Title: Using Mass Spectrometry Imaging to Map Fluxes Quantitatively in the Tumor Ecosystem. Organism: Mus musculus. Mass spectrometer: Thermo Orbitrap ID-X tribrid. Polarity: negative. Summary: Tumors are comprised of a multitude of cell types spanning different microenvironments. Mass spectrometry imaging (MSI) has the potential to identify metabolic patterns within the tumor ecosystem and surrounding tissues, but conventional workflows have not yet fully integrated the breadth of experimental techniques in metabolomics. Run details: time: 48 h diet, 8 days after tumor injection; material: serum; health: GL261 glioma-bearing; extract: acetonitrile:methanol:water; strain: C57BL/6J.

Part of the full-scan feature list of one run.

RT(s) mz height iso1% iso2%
401 232.927 7.9e3 - -
401 194.940 7.8e3 - -
401 248.986 7.6e3 - -
401 155.947 7.5e3 - -
401 474.843 5.2e3 - -
401 153.028 4.9e3 - -
401 160.064 4.8e3 - -
401 115.050 4.6e3 - -
401 135.974 4.1e3 - -
401 208.934 3.9e3 - -
401 305.995 3.8e3 - -
401 236.929 3.5e3 - -
401 396.865 3.3e3 - -
401 73.029 3.3e3 - -
401 193.030 3.0e3 - -
404 117.019 3.6e4 - -
404 194.906 2.4e4 - -
404 326.961 1.9e4 - -
404 248.984 1.6e4 - -
404 232.925 1.5e4 - -
404 235.953 1.3e4 - -
404 329.971 1.2e4 - -
404 212.962 9.7e3 - -
404 119.026 9.0e3 - -
404 79.957 8.6e3 - -
404 251.993 8.6e3 - -
404 118.023 7.8e3 - -
404 215.972 7.6e3 - -
404 300.049 7.4e3 - -
404 235.956 7.3e3 - -
404 76.971 7.0e3 - -
404 292.891 6.2e3 - -
404 193.028 5.8e3 - -
404 121.032 5.1e3 - -
404 212.965 4.8e3 - -
404 310.902 4.3e3 - -
404 182.999 3.9e3 - -
404 137.968 3.1e3 - -
404 133.035 3.0e3 - -
406 172.010 2.1e4 22 17
